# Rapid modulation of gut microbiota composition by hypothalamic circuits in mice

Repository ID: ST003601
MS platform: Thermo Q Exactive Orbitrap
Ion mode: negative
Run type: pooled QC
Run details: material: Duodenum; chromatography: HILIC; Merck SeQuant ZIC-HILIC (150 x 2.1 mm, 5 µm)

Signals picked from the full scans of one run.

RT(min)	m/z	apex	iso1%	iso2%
14.73	185.057	2.4e4	-	-
14.78	411.130	1.9e5	-	-
14.78	479.118	7.0e4	-	-
14.78	159.067	4.8e4	-	-
14.78	274.069	4.6e4	-	-
14.78	547.104	4.1e4	-	-
14.83	90.981	4.2e5	-	-
14.83	280.036	6.6e4	-	-
14.83	220.033	5.0e4	-	-
14.83	118.024	4.6e4	-	-
14.83	82.947	3.5e4	-	-
14.89	245.054	3.8e5	-	-
14.89	296.052	2.7e5	-	-
14.89	218.036	1.6e5	-	-
14.89	72.993	8.0e4	-	-
14.89	313.042	7.6e4	-	-
14.89	364.039	7.5e4	-	-
14.89	286.023	5.2e4	-	-
14.89	88.005	5.1e4	-	-
14.89	185.013	3.5e4	-	-
14.89	272.090	2.7e4	-	-
14.94	155.875	4.4e4	-	-
14.94	162.984	3.2e4	-	-
14.94	182.923	2.3e4	-	-
14.99	68.996	3.1e5	-	-
14.99	348.014	7.6e4	-	-
14.99	147.031	4.8e4	-	-
14.99	403.307	4.3e4	-	-
15.05	280.026	2.5e5	-	-
15.05	90.980	2.5e5	-	-
15.05	497.942	9.5e4	-	-
15.05	159.966	9.0e4	-	-
15.05	109.042	7.5e4	-	-
15.05	144.925	3.9e4	-	-
15.05	245.947	3.2e4	-	-
15.10	98.957	5.1e5	-	-
15.10	237.888	2.7e5	-	-
15.10	377.994	2.5e5	-	-
15.10	314.877	2.4e5	-	-
15.10	336.859	2.4e5	-	-
15.10	187.943	1.9e5	-	-
15.10	232.884	1.3e5	-	-
15.10	218.906	1.2e5	-	-
15.10	229.938	1.1e5	-	-
15.10	196.886	1.0e5	-	-
15.10	246.988	9.1e4	-	-
15.10	284.897	6.1e4	-	-
15.10	267.953	5.6e4	-	-
15.10	192.949	5.4e4	-	-
15.10	186.934	3.9e4	-	-
15.16	164.949	5.6e5	-	-
15.16	124.985	2.4e5	-	-
15.16	232.932	1.6e5	26	-
15.16	238.892	1.5e5	-	-
15.16	182.981	9.6e4	-	-
15.16	249.942	8.8e4	-	-
15.16	358.841	7.7e4	-	-
15.16	88.989	6.7e4	-	-
15.16	260.873	5.7e4	-	-
15.16	135.972	5.7e4	-	-
15.16	216.919	5.2e4	-	-
15.16	191.021	4.6e4	-	-
15.16	84.944	4.0e4	-	-
15.16	156.917	3.4e4	-	-
15.16	151.062	3.0e4	-	-
15.16	185.094	2.7e4	-	-
15.21	181.939	4.9e5	-	-
15.21	158.980	2.3e5	-	-
15.21	134.019	1.5e5	-	-
15.21	257.819	1.3e5	-	-
15.21	255.822	1.2e5	-	-
15.21	301.887	7.2e4	-	-
15.21	254.917	5.8e4	-	-
15.21	264.872	5.1e4	-	-
15.21	180.923	3.9e4	-	-
15.21	131.048	3.5e4	-	-
15.26	248.922	2.7e5	23	-
15.26	186.930	1.0e5	-	-
15.26	286.188	5.7e4	-	-
15.26	271.907	4.9e4	-	-
15.26	197.912	3.9e4	-	-
15.26	143.036	3.2e4	-	-
15.32	243.899	1.6e5	-	-
15.32	154.920	1.3e5	-	-
15.32	189.932	1.1e5	-	-
15.32	229.005	8.9e4	-	-
15.32	175.026	8.5e4	-	-
15.32	63.993	8.4e4	-	-
15.32	423.275	5.1e4	-	-
15.32	116.908	4.9e4	-	-
15.32	219.015	3.9e4	-	-
15.32	68.994	3.8e4	-	-
15.32	323.869	3.4e4	-	-
15.32	138.032	3.1e4	-	-
15.37	216.877	5.0e5	-	-
15.37	241.899	2.6e5	-	-
15.37	245.895	7.6e4	-	-
15.37	156.068	3.5e4	-	-
15.42	90.983	1.5e5	-	-
15.42	62.985	3.4e4	-	-
